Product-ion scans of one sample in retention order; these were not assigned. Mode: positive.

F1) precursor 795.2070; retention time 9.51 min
[120.962] 12
[164.002] 17
[184.069] 11
[226.951] 8
[237.074] 15
[299.056] 10
[300.061] 10
[341.299] 8
[355.075] 11
[357.037] 9
[359.030] 16
[360.025] 8
[650.524] 14
[795.211] 100

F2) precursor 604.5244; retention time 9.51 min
[235.154] 4
[261.141] 5
[285.221] 4
[301.225] 5
[322.244] 5
[323.185] 7
[325.206] 4
[327.218] 4
[518.424] 4
[601.491] 5
[602.479] 5
[602.532] 5
[602.568] 5
[604.529] 100

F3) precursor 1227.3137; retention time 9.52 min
[226.954] 9
[355.072] 15
[356.068] 11
[357.068] 18
[361.014] 11
[371.068] 8
[371.103] 22
[372.107] 14
[373.081] 12
[417.036] 10
[429.093] 10
[431.091] 9
[1225.319] 61
[1227.321] 100

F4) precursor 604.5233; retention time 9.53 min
[135.000] 6
[158.962] 5
[206.895] 7
[216.918] 6
[261.136] 8
[264.274] 5
[323.197] 8
[325.204] 7
[327.208] 4
[589.555] 5
[601.593] 7
[602.485] 8
[602.583] 5
[604.527] 100

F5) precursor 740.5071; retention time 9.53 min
[164.001] 12
[167.057] 8
[200.953] 20
[239.094] 8
[271.135] 6
[299.036] 7
[327.233] 6
[355.065] 13
[373.078] 8
[604.529] 100
[605.525] 49
[606.513] 16
[672.616] 19
[673.619] 8

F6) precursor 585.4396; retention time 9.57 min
[109.098] 3
[138.126] 3
[158.957] 8
[252.262] 10
[264.265] 16
[265.264] 7
[282.275] 5
[529.368] 4
[529.397] 3
[582.538] 6
[582.586] 10
[583.450] 8
[583.595] 12
[585.446] 100

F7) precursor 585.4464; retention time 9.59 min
[226.946] 8
[252.257] 7
[264.235] 5
[264.263] 22
[265.274] 6
[313.305] 5
[529.388] 9
[530.396] 7
[582.451] 4
[582.520] 4
[582.595] 20
[583.471] 18
[583.597] 15
[585.447] 100

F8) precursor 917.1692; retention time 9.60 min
[96.085] 6
[159.967] 4
[200.953] 12
[226.888] 4
[226.951] 15
[461.267] 4
[574.501] 5
[597.452] 6
[598.389] 5
[780.551] 5
[847.491] 5
[914.771] 5
[915.179] 92
[917.180] 100

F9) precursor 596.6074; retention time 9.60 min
[122.051] 3
[137.001] 4
[158.945] 6
[158.961] 9
[167.992] 12
[169.978] 6
[200.949] 4
[226.954] 13
[594.593] 6
[596.614] 100

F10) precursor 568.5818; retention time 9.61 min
[158.904] 3
[158.961] 25
[200.951] 2
[226.948] 40
[227.957] 4
[252.872] 4
[284.263] 3
[284.300] 5
[285.294] 3
[312.308] 4
[471.327] 3
[565.448] 3
[566.565] 9
[568.584] 100

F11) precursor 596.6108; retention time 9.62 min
[158.961] 16
[167.991] 7
[169.989] 4
[200.955] 9
[226.950] 15
[240.099] 4
[256.904] 5
[303.222] 4
[340.340] 4
[480.297] 5
[553.423] 6
[594.469] 7
[594.606] 7
[596.607] 100

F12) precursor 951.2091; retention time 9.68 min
[226.950] 15
[359.058] 13
[433.072] 42
[467.109] 28
[468.103] 14
[507.096] 11
[541.118] 100
[542.115] 37
[543.072] 12
[543.122] 18
[615.142] 27
[812.467] 16
[812.524] 17
[813.529] 14

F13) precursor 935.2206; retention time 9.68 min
[134.993] 2
[216.918] 2
[226.951] 9
[362.919] 2
[430.929] 2
[797.527] 2
[812.509] 3
[930.228] 6
[931.227] 87
[932.073] 13
[932.221] 100
[933.032] 8
[933.225] 67
[935.230] 15

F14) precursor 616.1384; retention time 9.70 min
[167.053] 19
[239.090] 14
[240.095] 28
[241.092] 24
[287.008] 25
[300.064] 21
[301.060] 23
[355.063] 12
[356.069] 16
[357.066] 39
[358.066] 31
[359.049] 12
[421.993] 13
[616.141] 100

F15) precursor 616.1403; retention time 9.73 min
[167.050] 10
[169.048] 13
[239.093] 19
[240.096] 11
[241.092] 15
[286.010] 14
[286.995] 14
[300.063] 11
[356.066] 17
[357.062] 24
[358.069] 21
[613.474] 21
[614.485] 13
[616.138] 100

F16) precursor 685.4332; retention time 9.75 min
[685.433] 100

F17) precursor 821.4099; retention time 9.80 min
[156.134] 1
[184.071] 2
[226.950] 2
[685.159] 1
[685.207] 2
[685.437] 100
[686.241] 2
[686.438] 42
[687.433] 12
[688.433] 1
[688.481] 1
[703.437] 1
[726.461] 2
[727.477] 1

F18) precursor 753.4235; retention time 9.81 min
[495.257] 3
[551.284] 2
[551.319] 3
[607.408] 2
[608.395] 2
[663.458] 2
[685.249] 3
[685.434] 100
[686.272] 5
[686.321] 4
[686.440] 45
[687.440] 12
[726.458] 4
[728.485] 2

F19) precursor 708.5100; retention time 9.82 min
[439.199] 18
[440.208] 10
[495.262] 89
[496.270] 26
[497.271] 10
[551.326] 100
[552.330] 37
[607.393] 84
[608.395] 26
[609.402] 11
[663.450] 42
[664.421] 13
[664.456] 11
[665.445] 8

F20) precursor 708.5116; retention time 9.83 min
[439.199] 16
[495.265] 100
[496.271] 37
[497.267] 13
[551.333] 80
[552.185] 9
[552.330] 28
[607.320] 13
[607.386] 67
[608.391] 30
[641.501] 7
[663.453] 40
[664.406] 8
[664.454] 18

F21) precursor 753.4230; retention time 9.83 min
[218.917] 3
[226.944] 3
[495.268] 4
[549.489] 3
[551.319] 5
[571.455] 4
[615.505] 3
[685.316] 8
[685.438] 100
[686.291] 4
[686.432] 39
[687.361] 3
[687.449] 11
[726.457] 3

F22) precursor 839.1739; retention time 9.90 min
[146.978] 12
[158.959] 15
[173.076] 12
[225.037] 10
[226.949] 65
[285.009] 10
[299.061] 16
[355.068] 13
[356.068] 13
[357.060] 14
[359.029] 13
[362.923] 11
[430.914] 17
[839.182] 100

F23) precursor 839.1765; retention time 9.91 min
[167.050] 8
[223.058] 9
[226.951] 38
[294.929] 8
[299.058] 12
[301.060] 9
[355.067] 21
[356.064] 11
[357.067] 16
[359.030] 7
[360.024] 7
[362.910] 11
[375.083] 8
[839.182] 100

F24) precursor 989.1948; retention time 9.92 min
[158.961] 13
[169.079] 6
[216.920] 6
[218.918] 9
[223.064] 7
[226.951] 28
[239.084] 6
[299.063] 10
[355.059] 7
[415.045] 8
[566.872] 7
[685.434] 9
[686.445] 7
[989.192] 100

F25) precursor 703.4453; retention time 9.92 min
[140.972] 5
[158.959] 23
[173.125] 10
[199.979] 7
[226.904] 9
[226.949] 100
[227.954] 6
[228.958] 7
[257.226] 7
[362.910] 7
[551.301] 6
[699.531] 7
[701.387] 8
[701.542] 10

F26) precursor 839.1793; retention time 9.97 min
[146.981] 4
[223.062] 10
[225.048] 4
[226.949] 18
[285.012] 4
[299.061] 13
[300.062] 6
[301.059] 4
[355.066] 13
[356.071] 6
[357.065] 10
[359.030] 7
[372.089] 4
[839.180] 100

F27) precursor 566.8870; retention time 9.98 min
[158.927] 7
[158.960] 60
[162.044] 9
[184.892] 4
[200.950] 5
[226.950] 100
[227.956] 4
[264.268] 37
[265.277] 14
[282.276] 14
[284.261] 4
[284.298] 10
[311.294] 4

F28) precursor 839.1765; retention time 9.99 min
[223.064] 5
[225.042] 4
[226.950] 14
[285.007] 3
[299.062] 8
[300.057] 4
[301.056] 4
[355.069] 9
[356.064] 7
[357.064] 7
[359.025] 3
[362.926] 4
[373.081] 4
[839.175] 100

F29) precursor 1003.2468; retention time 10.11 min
[299.058] 7
[300.061] 4
[301.054] 4
[355.067] 17
[356.066] 8
[357.065] 8
[359.024] 7
[360.026] 4
[371.099] 9
[372.101] 5
[373.091] 4
[429.088] 4
[430.087] 4
[1003.242] 100

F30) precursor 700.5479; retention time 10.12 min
[133.947] 5
[158.961] 11
[184.072] 5
[226.948] 41
[227.955] 6
[294.929] 8
[371.258] 5
[632.395] 5
[632.444] 5
[632.552] 100
[633.436] 7
[633.567] 50
[634.557] 18
[654.550] 5

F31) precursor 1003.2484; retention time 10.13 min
[299.060] 9
[355.068] 15
[356.069] 9
[357.064] 8
[359.027] 6
[360.028] 5
[361.027] 4
[371.099] 6
[372.100] 5
[373.094] 5
[429.088] 5
[430.090] 4
[431.089] 4
[1003.246] 100

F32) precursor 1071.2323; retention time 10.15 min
[226.952] 31
[433.070] 14
[467.102] 15
[507.094] 31
[541.118] 100
[542.117] 47
[543.106] 15
[581.109] 14
[615.132] 15
[616.123] 17
[1003.252] 44
[1004.245] 31
[1005.253] 32
[1006.215] 16

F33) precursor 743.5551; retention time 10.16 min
[134.996] 5
[200.948] 9
[308.298] 3
[327.230] 21
[328.222] 3
[336.919] 3
[459.272] 4
[461.297] 100
[462.300] 28
[463.314] 5
[476.454] 3
[609.459] 4
[609.485] 4
[741.506] 3

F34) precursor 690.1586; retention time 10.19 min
[167.050] 10
[225.037] 8
[239.093] 11
[241.088] 7
[355.070] 7
[357.064] 7
[359.021] 8
[360.026] 16
[361.025] 19
[362.019] 9
[431.080] 8
[686.438] 17
[687.440] 11
[690.159] 100

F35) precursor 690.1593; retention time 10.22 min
[167.053] 6
[225.042] 6
[239.095] 8
[240.097] 7
[241.090] 6
[357.067] 6
[359.023] 6
[360.026] 9
[361.026] 17
[362.029] 10
[431.092] 6
[432.079] 6
[686.438] 10
[690.163] 100

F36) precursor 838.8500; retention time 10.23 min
[158.961] 14
[184.072] 14
[226.949] 100
[227.954] 9
[294.931] 12
[362.921] 28
[430.912] 40
[431.904] 11
[498.900] 24
[703.566] 16
[705.558] 16
[777.562] 10
[836.591] 9
[837.193] 10

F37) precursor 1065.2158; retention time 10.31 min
[158.953] 14
[226.953] 60
[362.934] 22
[404.977] 5
[420.857] 6
[420.882] 7
[450.813] 5
[488.868] 9
[540.856] 6
[906.788] 6
[1063.054] 6
[1063.125] 31
[1063.217] 100
[1065.221] 80

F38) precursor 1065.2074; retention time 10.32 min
[167.055] 6
[218.918] 9
[226.950] 66
[239.094] 9
[243.949] 6
[294.917] 7
[354.877] 6
[362.917] 11
[729.601] 8
[1062.133] 6
[1062.210] 5
[1063.057] 10
[1063.215] 100
[1065.206] 95

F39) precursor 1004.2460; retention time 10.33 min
[158.961] 23
[200.950] 9
[223.060] 6
[226.950] 100
[294.934] 15
[356.066] 6
[359.995] 8
[528.854] 6
[621.499] 10
[729.578] 6
[796.524] 6
[804.550] 10
[810.595] 6
[1004.245] 64

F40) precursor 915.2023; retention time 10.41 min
[146.975] 6
[158.963] 8
[200.947] 7
[216.915] 7
[226.947] 34
[294.938] 7
[300.061] 10
[362.918] 7
[373.071] 5
[404.915] 6
[678.588] 7
[780.510] 9
[781.536] 8
[913.190] 100

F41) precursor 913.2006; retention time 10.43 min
[225.043] 12
[226.949] 30
[285.999] 7
[299.058] 21
[301.055] 9
[336.925] 9
[355.074] 28
[356.062] 18
[357.060] 8
[359.023] 10
[373.076] 8
[446.116] 8
[678.584] 7
[913.192] 100

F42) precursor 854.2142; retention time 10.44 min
[102.974] 7
[158.967] 12
[200.948] 10
[226.952] 25
[227.955] 7
[243.924] 7
[294.913] 7
[300.069] 13
[359.023] 13
[379.922] 7
[526.261] 8
[721.567] 8
[851.684] 6
[854.227] 100

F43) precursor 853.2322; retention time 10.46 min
[158.963] 15
[167.048] 8
[216.922] 7
[223.061] 8
[226.951] 28
[285.006] 6
[299.064] 10
[355.061] 17
[356.061] 8
[357.064] 11
[526.255] 11
[646.579] 6
[647.575] 6
[853.227] 100

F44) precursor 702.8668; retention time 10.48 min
[158.919] 3
[158.961] 50
[184.069] 3
[223.066] 5
[226.883] 3
[226.949] 100
[227.905] 3
[227.953] 5
[294.935] 5
[298.028] 4
[298.939] 3
[362.925] 11
[633.508] 3
[633.571] 4

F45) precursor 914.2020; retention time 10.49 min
[158.957] 14
[200.949] 8
[223.064] 13
[226.926] 11
[226.950] 17
[294.944] 5
[299.061] 8
[355.071] 12
[357.061] 8
[372.115] 5
[430.922] 6
[780.532] 6
[911.189] 6
[914.197] 100

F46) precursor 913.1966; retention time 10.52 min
[223.065] 7
[225.040] 4
[226.951] 13
[299.057] 8
[301.061] 8
[355.072] 10
[356.053] 4
[356.075] 5
[357.063] 13
[359.026] 13
[371.111] 4
[373.104] 5
[431.090] 6
[913.196] 100

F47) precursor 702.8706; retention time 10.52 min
[158.931] 4
[158.961] 21
[174.959] 2
[179.082] 2
[200.942] 3
[226.890] 6
[226.951] 100
[227.953] 2
[238.050] 2
[294.937] 13
[362.928] 9
[402.252] 3
[700.495] 3

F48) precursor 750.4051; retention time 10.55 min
[200.948] 4
[216.918] 6
[616.556] 6
[678.593] 5
[679.591] 5
[709.315] 23
[709.383] 100
[710.235] 6
[710.285] 4
[710.381] 42
[711.383] 54
[712.308] 6
[712.390] 15
[750.410] 7

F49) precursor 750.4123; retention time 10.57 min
[146.976] 6
[226.951] 13
[616.577] 9
[617.561] 6
[709.239] 6
[709.380] 100
[710.301] 10
[710.383] 45
[711.145] 5
[711.379] 46
[712.310] 4
[712.375] 13
[712.417] 7
[713.344] 5

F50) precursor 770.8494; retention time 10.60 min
[158.920] 3
[158.958] 16
[226.949] 100
[227.931] 4
[227.949] 4
[294.937] 6
[341.298] 4
[362.933] 6
[627.537] 7
[704.600] 5
[704.654] 4
[705.452] 3
[705.575] 13
[706.585] 6

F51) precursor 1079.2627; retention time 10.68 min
[226.042] 3
[226.946] 9
[355.065] 5
[357.066] 7
[359.009] 4
[362.924] 3
[371.100] 5
[372.093] 3
[431.081] 4
[804.552] 3
[810.605] 5
[1077.060] 5
[1077.265] 100
[1079.262] 85

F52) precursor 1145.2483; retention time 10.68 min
[226.948] 17
[467.092] 19
[541.119] 100
[542.121] 55
[543.115] 23
[581.111] 31
[583.109] 16
[615.141] 31
[616.141] 15
[655.133] 27
[1077.279] 51
[1078.273] 33
[1079.260] 34
[1080.251] 24

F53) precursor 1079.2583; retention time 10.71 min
[225.034] 2
[226.948] 3
[355.062] 4
[356.072] 3
[357.065] 5
[358.065] 2
[359.020] 3
[361.023] 2
[371.102] 3
[373.084] 3
[429.086] 2
[1076.937] 2
[1077.259] 85
[1079.260] 100

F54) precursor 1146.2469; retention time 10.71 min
[467.087] 19
[468.096] 16
[541.116] 100
[542.117] 48
[543.114] 29
[581.111] 32
[582.113] 16
[615.142] 33
[616.150] 16
[617.139] 18
[1077.265] 50
[1078.260] 37
[1079.260] 50
[1080.253] 22

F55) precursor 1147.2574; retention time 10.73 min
[226.951] 30
[467.096] 33
[541.120] 100
[542.121] 63
[543.093] 23
[543.121] 24
[581.110] 33
[582.102] 26
[615.135] 51
[616.136] 27
[1077.266] 57
[1078.257] 42
[1079.260] 41
[1080.264] 33

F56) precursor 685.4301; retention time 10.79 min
[158.955] 7
[200.949] 7
[225.045] 7
[226.947] 7
[355.070] 10
[359.029] 8
[402.347] 7
[429.074] 8
[616.575] 7
[617.556] 9
[619.483] 10
[619.536] 29
[620.539] 8
[685.435] 100

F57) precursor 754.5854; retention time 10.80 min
[184.079] 6
[226.932] 3
[226.951] 4
[619.518] 15
[620.489] 5
[620.531] 4
[686.601] 100
[687.433] 5
[687.471] 5
[687.603] 45
[688.583] 9
[688.621] 8
[689.624] 5
[694.492] 4

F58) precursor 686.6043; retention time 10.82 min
[158.959] 3
[167.041] 2
[190.920] 2
[226.946] 2
[239.085] 2
[359.025] 3
[360.032] 2
[430.093] 2
[619.516] 4
[620.513] 3
[621.495] 2
[655.637] 2
[668.583] 2
[686.601] 100

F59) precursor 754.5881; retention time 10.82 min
[184.068] 5
[226.951] 4
[571.474] 3
[619.445] 3
[619.518] 5
[620.524] 3
[686.422] 3
[686.605] 100
[687.451] 5
[687.605] 50
[688.546] 4
[688.611] 21
[689.613] 6
[709.582] 2

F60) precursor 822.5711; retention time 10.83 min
[146.979] 2
[158.959] 3
[184.070] 3
[226.952] 5
[244.938] 2
[276.955] 2
[686.419] 5
[686.505] 12
[686.598] 100
[687.488] 5
[687.607] 39
[688.611] 17
[689.614] 3
[820.525] 4

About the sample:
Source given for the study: animalia
Instrument: maXis
Preparation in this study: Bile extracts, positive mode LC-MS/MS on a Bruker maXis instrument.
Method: positive mode LC-MS/MS, maXis
Material: bile
Data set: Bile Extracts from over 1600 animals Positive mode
